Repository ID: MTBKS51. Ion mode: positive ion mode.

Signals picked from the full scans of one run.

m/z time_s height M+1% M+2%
146.170 42 2.0e2 - -
223.995 43 3.1e2 - -
128.024 43 1.8e2 - -
110.007 43 7.2e2 - -
111.015 43 2.7e2 - -
112.012 43 2.3e2 - -
200.976 43 2.2e2 - -
182.969 43 1.8e2 - -
114.104 44 3.9e2 - -
376.937 46 2.7e2 - -
542.733 47 1.4e3 9 -
458.773 47 1.0e3 - -
884.536 47 5.0e2 - -
886.534 47 4.4e2 - -
1054.455 47 3.1e2 - -
1136.424 47 2.7e2 - -
720.615 47 2.3e2 - -
1142.399 47 2.1e2 - -
374.814 47 2.0e2 - -
962.534 47 2.0e2 - -
1220.375 47 1.9e2 - -
290.852 47 2.9e3 - -
206.887 47 1.7e3 - -
292.853 47 1.1e3 - -
632.654 47 8.5e2 - -
208.892 47 6.4e2 - -
718.615 47 6.3e2 - -
634.653 47 6.0e2 - -
800.574 47 5.6e2 - -
460.772 47 5.0e2 - -
806.539 47 3.9e2 - -
968.499 47 3.3e2 - -
890.507 47 2.8e2 - -
1058.429 47 2.4e2 - -
974.462 47 2.4e2 - -
122.927 48 1.1e3 - -
638.624 48 3.9e2 - -
124.928 48 2.3e2 - -
251.035 49 1.6e3 - -
208.978 49 9.9e2 - -
181.967 49 5.2e2 - -
112.900 49 3.6e2 - -
418.958 49 3.4e2 - -
335.000 49 3.3e2 - -
210.980 49 2.1e2 - -
222.993 49 1.4e3 - -
213.080 49 8.2e2 - -
224.994 49 2.5e2 - -
196.055 49 1.7e2 - -
185.038 50 8.6e2 - -
174.902 50 2.0e2 - -
130.050 51 6.3e2 - -
147.080 51 5.1e2 - -
104.105 51 6.7e2 - -
148.064 52 4.0e2 - -
219.034 52 2.1e2 - -
353.090 54 1.9e2 - -
517.013 55 2.6e2 - -
705.184 55 3.7e2 - -
490.181 55 3.0e2 - -
382.086 56 7.3e2 - -
383.086 56 5.7e2 - -
723.195 56 5.7e2 - -
543.134 56 4.3e2 - -
325.118 56 3.9e2 - -
664.118 56 3.9e2 24 -
783.217 56 3.5e2 28 -
1065.307 56 2.7e2 - -
261.041 56 2.3e2 - -
127.044 56 2.0e2 - -
441.107 56 1.7e2 - -
177.046 56 2.0e2 - -
279.053 56 1.8e2 - -
104.109 57 2.6e2 10 -
435.958 59 2.8e2 - -
318.046 62 3.8e2 17 16
130.088 78 4.2e2 10 -
310.095 86 3.0e2 - -
179.054 86 2.9e2 9 -
974.207 86 2.3e2 42 30
309.101 87 5.2e2 - -
308.083 87 1.9e3 - -
334.010 94 1.9e2 - -
280.091 96 4.2e2 - -
333.003 96 2.3e2 - -
118.035 96 7.7e2 9 7
639.119 96 2.3e2 24 17
318.046 97 3.1e2 15 -
332.139 110 4.9e2 21 4
307.083 113 4.9e2 36 -
613.159 113 2.2e2 - -
132.106 118 2.5e2 - -
121.068 120 2.2e2 10 -
147.051 122 3.5e2 12 -
132.105 123 2.8e2 - -
180.093 130 2.1e2 - -
538.128 138 9.0e2 28 16
226.073 144 8.1e2 - -
209.050 144 2.3e2 - -
210.079 145 6.7e2 - -
